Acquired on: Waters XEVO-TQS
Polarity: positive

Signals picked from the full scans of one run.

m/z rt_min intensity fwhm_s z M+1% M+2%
268.754 8.58 8.3e5 57 - - -
269.074 8.58 8.2e5 70 - - -
465.793 8.58 6.3e5 41 - - -
422.904 8.58 6.1e5 28 - - -
118.497 8.58 5.4e5 32 - - -
386.288 8.58 4.4e5 16 - - -
491.013 8.58 3.4e5 25 - - -
507.912 8.63 1.5e6 25 - - -
231.239 8.63 1.3e6 25 - - -
166.834 8.63 1.1e6 28 - - -
278.741 8.63 1.1e6 25 - - -
395.314 8.63 1.0e6 35 - - -
231.175 8.63 9.2e5 32 - - -
514.698 8.63 7.5e5 41 - - -
493.446 8.63 5.5e5 38 - - -
359.210 8.63 4.8e5 32 - - -
279.189 8.69 9.0e5 22 - - -
422.520 8.69 6.4e5 38 - - -
167.282 8.69 5.3e5 38 - - -
231.367 8.69 4.2e5 51 - - -
493.830 8.69 4.1e5 32 - - -
157.935 8.69 3.4e5 28 - - -
493.254 8.74 9.5e5 47 - - -
432.698 8.74 7.5e5 60 - - -
433.018 8.74 7.5e5 32 - - -
149.292 8.74 6.5e5 57 - - -
493.382 8.74 5.8e5 28 - - -
492.934 8.74 4.3e5 22 - - -
162.161 8.74 3.8e5 32 - - -
449.149 8.74 3.6e5 32 - - -
119.201 8.74 3.6e5 32 - - -
190.778 8.74 2.8e5 25 - - -
465.921 8.79 1.0e6 35 - - -
268.690 8.79 9.9e5 35 - - -
422.136 8.79 9.5e5 54 - - -
231.111 8.79 9.0e5 41 - - -
466.177 8.79 6.1e5 28 - - -
180.983 8.79 5.7e5 38 - - -
465.664 8.79 5.4e5 79 - - -
395.250 8.84 1.3e6 76 - - -
492.678 8.84 6.4e5 28 - - -
493.702 8.84 4.3e5 35 - - -
596.567 8.84 3.7e5 25 - - -
422.456 8.90 1.8e6 19 - - -
394.994 8.90 1.2e6 35 - - -
530.828 8.90 8.1e5 22 - - -
166.706 8.90 6.8e5 35 - - -
278.933 8.90 6.5e5 57 - - -
514.442 8.90 4.2e5 70 - - -
429.817 8.90 4.0e5 28 - - -
279.061 8.95 9.2e5 28 - - -
370.028 8.95 5.9e5 22 - - -
432.442 8.95 5.0e5 25 - - -
492.806 9.00 7.7e5 16 - - -
421.624 9.00 6.0e5 66 - - -
167.090 9.00 5.7e5 57 - - -
166.898 9.00 5.1e5 13 - - -
508.296 9.00 4.8e5 16 - - -
395.506 9.05 6.7e5 57 - - -
433.082 9.05 6.2e5 25 - - -
431.738 9.05 5.3e5 19 - - -
395.058 9.11 1.6e6 19 - - -
230.919 9.11 1.2e6 28 - - -
394.802 9.11 1.2e6 19 - - -
139.817 9.11 8.0e5 28 - - -
185.977 9.11 5.9e5 13 - - -
597.079 9.11 2.8e5 25 - - -
198.845 9.11 2.8e5 38 - - -
422.008 9.16 1.1e6 19 - - -
465.857 9.16 9.1e5 70 - - -
492.998 9.16 7.6e5 35 - - -
422.776 9.16 7.4e5 28 - - -
118.945 9.16 6.7e5 28 - - -
423.032 9.16 5.2e5 79 - - -
396.338 9.16 4.6e5 32 - - -
140.073 9.16 4.5e5 44 - - -
139.625 9.16 2.7e5 25 - - -
422.200 9.21 1.2e6 89 - - -
432.954 9.21 1.1e6 19 - - -
359.082 9.21 8.5e5 22 - - -
395.570 9.21 7.4e5 35 - - -
500.871 9.21 6.8e5 28 - - -
429.945 9.21 6.2e5 22 - - -
269.266 9.21 5.1e5 35 - - -
359.018 9.21 5.0e5 25 - - -
199.997 9.21 4.4e5 32 - - -
358.825 9.21 4.1e5 32 - - -
231.047 9.26 8.6e5 38 - - -
423.224 9.26 6.7e5 47 - - -
422.520 9.26 6.5e5 32 - - -
369.964 9.26 5.1e5 16 - - -
501.319 9.26 3.8e5 35 - - -
191.034 9.26 3.7e5 32 - - -
148.844 9.26 3.5e5 32 - - -
231.239 9.32 8.7e5 25 - - -
166.770 9.32 7.4e5 44 - - -
166.578 9.32 4.9e5 28 - - -
119.650 9.32 4.8e5 16 - - -
492.614 9.32 4.4e5 25 - - -
180.727 9.32 4.0e5 25 - - -
396.274 9.32 4.0e5 38 - - -
395.442 9.37 1.5e6 32 - - -
279.189 9.37 8.9e5 54 - - -
230.855 9.37 8.0e5 44 - - -
167.154 9.37 7.6e5 32 - - -
492.934 9.37 7.0e5 70 - - -
149.228 9.37 6.2e5 32 - - -
422.072 9.42 1.4e6 13 - - -
433.146 9.42 7.1e5 70 - - -
466.433 9.42 6.7e5 92 - - -
279.381 9.42 5.9e5 28 - - -
449.213 9.48 7.3e5 28 - - -
395.762 9.48 7.2e5 16 - - -
514.442 9.48 6.1e5 38 - - -
150.060 9.48 3.6e5 22 - - -
508.168 9.53 6.7e5 57 - - -
230.663 9.53 6.4e5 47 - - -
148.652 9.53 5.6e5 19 - - -
423.352 9.53 4.2e5 28 - - -
466.049 9.58 1.4e6 19 - - -
279.253 9.58 1.1e6 44 - - -
422.840 9.58 8.8e5 32 - - -
167.218 9.58 8.3e5 63 - - -
422.712 9.58 6.1e5 13 - - -
507.656 9.58 6.0e5 28 - - -
269.010 9.58 5.8e5 98 - - -
191.162 9.58 5.0e5 32 - - -
180.855 9.58 3.8e5 25 - - -
490.053 9.58 2.5e5 28 - - -
394.930 9.63 1.5e6 25 - - -
394.610 9.63 9.9e5 19 - - -
448.893 9.63 7.1e5 22 - - -
268.882 9.63 6.7e5 38 - - -
508.104 9.63 5.8e5 44 - - -
514.377 9.63 5.7e5 41 - - -
191.098 9.63 5.0e5 41 - - -
493.318 9.69 1.6e6 16 - - -
466.369 9.69 8.6e5 19 - - -
269.138 9.69 6.9e5 98 - - -
432.890 9.69 4.7e5 22 - - -
422.584 9.74 6.8e5 16 - - -
284.950 9.74 3.5e5 32 - - -
230.727 9.79 1.8e6 16 - - -
395.378 9.79 1.2e6 22 - - -
278.805 9.79 8.9e5 41 - - -
432.698 9.79 8.8e5 13 - - -
149.164 9.79 8.1e5 35 - - -
337.124 9.79 7.7e5 32 - - -
514.954 9.79 7.3e5 44 - - -
396.914 9.79 6.6e5 22 - - -
148.844 9.79 6.0e5 16 - - -
278.613 9.79 5.9e5 57 - - -
178.870 9.84 6.6e5 28 - - -
505.928 9.84 4.6e5 38 - - -
180.983 9.84 3.7e5 25 - - -
437.307 9.84 3.0e5 38 - - -
231.047 9.90 1.1e6 19 - - -
515.210 9.90 9.8e5 47 - - -
466.241 9.90 7.6e5 79 - - -
278.933 9.90 7.3e5 209 - - -
149.036 9.90 6.8e5 95 - - -
395.826 9.90 3.6e5 38 - - -
396.338 9.90 3.3e5 28 - - -
421.816 9.95 1.3e6 70 - - -
148.716 9.95 9.4e5 28 - - -
421.624 9.95 8.9e5 95 - - -
493.638 9.95 6.7e5 25 - - -
508.232 9.95 5.9e5 54 - - -
394.674 10.00 9.3e5 47 - - -
466.945 10.00 4.8e5 41 - - -
166.962 10.06 1.3e6 22 - - -
467.009 10.06 7.7e5 25 - - -
230.791 10.06 5.9e5 51 - - -
433.210 10.06 5.6e5 51 - - -
429.945 10.06 4.8e5 35 - - -
166.834 10.11 9.7e5 41 - - -
191.290 10.11 7.7e5 28 - - -
119.906 10.11 7.2e5 19 - - -
505.800 10.11 6.1e5 41 - - -
230.663 10.11 6.1e5 25 - - -
530.828 10.11 5.6e5 22 - - -
422.136 10.16 1.3e6 41 - - -
515.274 10.16 1.2e6 32 - - -
269.266 10.16 9.5e5 19 - - -
358.825 10.16 5.2e5 19 - - -
268.562 10.21 1.4e6 13 - - -
421.880 10.21 1.3e6 51 - - -
148.780 10.21 1.1e6 22 - - -
268.754 10.21 8.7e5 22 - - -
432.634 10.21 7.5e5 25 - - -
120.162 10.21 6.2e5 44 - - -
467.201 10.21 5.5e5 16 - - -
422.520 10.21 5.1e5 38 - - -
267.602 10.21 4.6e5 35 - - -
448.637 10.21 4.4e5 35 - - -
119.650 10.21 3.5e5 25 - - -
395.186 10.27 1.6e6 19 - - -
231.367 10.27 1.2e6 19 - - -
492.742 10.27 1.1e6 16 - - -
423.224 10.27 5.3e5 22 - - -
181.111 10.27 5.0e5 22 - - -
432.762 10.32 9.7e5 25 - - -
149.996 10.32 6.3e5 54 - - -
530.700 10.32 6.0e5 57 - - -
191.098 10.32 5.6e5 28 - - -
139.753 10.32 5.3e5 76 - - -
396.018 10.32 5.1e5 57 - - -
119.586 10.32 3.4e5 41 - - -
466.497 10.37 5.7e5 35 - - -
492.870 10.37 5.5e5 28 - - -
505.928 10.37 4.2e5 22 - - -
194.235 10.37 3.8e5 47 - - -
180.855 10.37 3.3e5 25 - - -
493.254 10.42 9.5e5 38 - - -
269.074 10.42 8.0e5 54 - - -
515.146 10.42 6.1e5 57 - - -
179.126 10.42 4.9e5 38 - - -
190.906 10.42 3.8e5 28 - - -
230.855 10.48 7.0e5 54 - - -
268.690 10.48 6.6e5 32 - - -
465.793 10.48 5.5e5 70 - - -
139.817 10.48 5.5e5 32 - - -
423.288 10.48 4.7e5 25 - - -
278.677 10.48 4.5e5 32 - - -
508.360 10.48 3.7e5 35 - - -
436.795 10.48 3.5e5 16 - - -
422.008 10.53 1.5e6 16 - - -
507.784 10.53 1.4e6 19 - - -
422.776 10.53 9.7e5 25 - - -
514.954 10.53 9.5e5 28 - - -
118.881 10.53 7.6e5 28 - - -
492.806 10.58 6.9e5 35 - - -
139.945 10.58 6.6e5 35 - - -
396.082 10.58 6.0e5 28 - - -
336.868 10.58 4.9e5 54 - - -
597.271 10.58 4.6e5 25 - - -
140.265 10.58 3.8e5 41 - - -
432.826 10.64 1.1e6 19 - - -
422.968 10.64 6.1e5 41 - - -
422.712 10.64 3.5e5 25 - - -
466.625 10.64 3.3e5 28 - - -
395.442 10.69 1.0e6 38 - - -
493.062 10.69 7.9e5 57 - - -
167.090 10.69 7.7e5 44 - - -
422.456 10.69 7.5e5 70 - - -
466.561 10.69 6.3e5 57 - - -
279.125 10.69 5.9e5 38 - - -
230.791 10.69 5.9e5 41 - - -
166.706 10.74 8.0e5 51 - - -
178.870 10.74 6.3e5 41 - - -
161.649 10.74 4.8e5 38 - - -
432.506 10.74 4.5e5 35 - - -
191.290 10.74 4.4e5 13 - - -
509.193 10.74 3.7e5 25 - - -
493.382 10.79 1.2e6 16 - - -
421.688 10.79 1.2e6 104 - - -
395.570 10.79 9.1e5 16 - - -
148.844 10.79 8.3e5 60 - - -
394.610 10.79 7.1e5 57 - - -
268.626 10.79 6.5e5 28 - - -
179.190 10.79 5.8e5 25 - - -
268.882 10.79 5.4e5 44 - - -
178.934 10.79 5.0e5 22 - - -
279.189 10.85 6.4e5 51 - - -
190.970 10.85 4.9e5 22 - - -
432.570 10.85 3.8e5 38 - - -
269.202 10.90 8.9e5 28 - - -
230.855 10.90 7.7e5 28 - - -
466.945 10.90 4.1e5 32 - - -
456.959 10.90 2.8e5 25 - - -
394.994 10.95 1.9e6 16 - - -
422.392 10.95 1.2e6 22 - - -
149.228 10.95 9.8e5 35 - - -
514.569 10.95 7.3e5 38 - - -
465.985 10.95 7.0e5 22 - - -
508.232 10.95 6.8e5 19 - - -
119.842 10.95 6.1e5 51 - - -
433.018 10.95 6.0e5 28 - - -
494.086 10.95 5.7e5 28 - - -
148.652 10.95 5.2e5 70 - - -
515.274 10.95 4.7e5 22 - - -
394.738 11.00 1.4e6 32 - - -
120.290 11.00 9.5e5 51 - - -
514.698 11.00 9.4e5 9 - - -
422.904 11.00 4.7e5 25 - - -
230.663 11.00 4.3e5 76 - - -
359.274 11.00 4.3e5 35 - - -
120.098 11.00 3.8e5 22 - - -
465.729 11.00 3.3e5 32 - - -
507.720 11.06 9.3e5 16 - - -
119.970 11.06 9.1e5 16 - - -
432.890 11.06 7.3e5 16 - - -
423.096 11.06 6.1e5 60 - - -
231.367 11.06 5.0e5 41 - - -
396.146 11.06 4.7e5 66 - - -
515.210 11.06 3.5e5 22 - - -
505.736 11.06 3.2e5 25 - - -
514.506 11.11 7.7e5 22 - - -
396.210 11.11 4.8e5 32 - - -
466.177 11.16 1.2e6 51 - - -
230.983 11.16 9.7e5 44 - - -
167.154 11.16 9.4e5 19 - - -
117.601 11.16 8.9e5 32 - - -
465.921 11.16 8.9e5 16 - - -
515.082 11.16 8.8e5 28 - - -
493.126 11.16 6.1e5 76 - - -
268.946 11.16 6.0e5 63 - - -
489.861 11.16 5.6e5 32 - - -
433.210 11.16 4.1e5 41 - - -
231.303 11.22 1.0e6 32 - - -
231.047 11.22 9.8e5 22 - - -
149.292 11.22 9.0e5 28 - - -
530.636 11.22 6.9e5 32 - - -
148.716 11.27 1.1e6 13 - - -
422.200 11.27 1.1e6 51 - - -
423.032 11.27 5.7e5 47 - - -
119.009 11.27 5.2e5 47 - - -
596.887 11.27 4.6e5 32 - - -
466.433 11.27 4.1e5 38 - - -
231.111 11.32 1.1e6 32 - - -
268.818 11.32 7.7e5 25 - - -
178.806 11.32 5.6e5 51 - - -
140.009 11.32 4.8e5 22 - - -
508.296 11.32 4.2e5 54 - - -
396.018 11.32 3.9e5 19 - - -
162.033 11.32 3.7e5 38 - - -
492.934 11.32 3.3e5 19 - - -
432.762 11.37 1.2e6 22 - - -
514.826 11.37 8.3e5 19 - - -
466.561 11.37 7.7e5 19 - - -
148.780 11.37 7.5e5 44 - - -
422.712 11.37 5.4e5 25 - - -
268.754 11.37 5.1e5 35 - - -
514.442 11.37 4.9e5 51 - - -
421.560 11.43 5.0e5 32 - - -
421.944 11.48 1.6e6 16 - - -
191.034 11.48 8.2e5 22 - - -
406.836 11.48 7.6e5 22 - - -
396.338 11.48 5.4e5 41 - - -
514.954 11.48 4.7e5 41 - - -
507.848 11.48 4.3e5 51 - - -
395.122 11.53 1.3e6 32 - - -
492.870 11.53 7.2e5 32 - - -
178.934 11.53 6.4e5 25 - - -
507.720 11.53 6.2e5 16 - - -
119.906 11.53 4.7e5 35 - - -
493.190 11.59 1.0e6 38 - - -
148.908 11.59 8.5e5 41 - - -
231.175 11.59 7.4e5 54 - - -
395.954 11.59 6.9e5 19 - - -
507.912 11.59 6.6e5 19 - - -
119.778 11.59 4.5e5 41 - - -
433.274 11.59 4.1e5 38 - - -
194.107 11.59 3.3e5 19 - - -
269.010 11.64 7.5e5 19 - - -
432.890 11.64 6.0e5 13 - - -
179.254 11.64 5.3e5 35 - - -
161.905 11.64 4.4e5 73 - - -
597.207 11.64 4.1e5 82 - - -
269.970 11.64 4.0e5 32 - - -
309.981 11.64 3.9e5 32 - - -
468.993 11.64 3.8e5 25 - - -
117.601 11.69 1.4e6 16 - - -
230.919 11.69 1.2e6 16 - - -
394.866 11.69 1.1e6 142 - - -
179.126 11.69 1.0e6 28 - - -
166.770 11.69 5.9e5 32 - - -
448.957 11.69 3.7e5 22 - - -
514.762 11.74 1.1e6 22 - - -
120.098 11.74 9.2e5 66 - - -
394.610 11.74 8.4e5 22 - - -
493.318 11.74 8.0e5 19 - - -
166.578 11.74 5.4e5 19 - - -
166.962 11.74 4.4e5 44 - - -
507.784 11.74 4.4e5 19 - - -
465.793 11.74 3.8e5 22 - - -
166.642 11.80 1.9e6 9 - - -
191.098 11.80 7.5e5 35 - - -
278.869 11.80 5.6e5 60 - - -
456.895 11.80 2.5e5 16 - - -
422.456 11.85 1.3e6 41 - - -
350.824 11.85 9.0e5 22 - - -
148.716 11.85 7.8e5 35 - - -
279.189 11.85 7.7e5 22 - - -
448.701 11.85 6.3e5 25 - - -
433.082 11.85 6.3e5 19 - - -
432.570 11.85 5.7e5 41 - - -
268.562 11.85 5.0e5 22 - - -
140.137 11.85 4.9e5 60 - - -
164.914 11.85 4.8e5 41 - - -
509.257 11.85 4.4e5 28 - - -
530.892 11.85 3.7e5 25 - - -
167.218 11.90 6.3e5 47 - - -
252.941 11.90 3.9e5 22 - - -
466.305 11.95 8.9e5 25 - - -
493.446 11.95 8.3e5 19 - - -
167.346 11.95 5.8e5 51 - - -
269.202 11.95 4.9e5 32 - - -
423.288 11.95 4.8e5 41 - - -
536.653 11.95 3.8e5 22 - - -
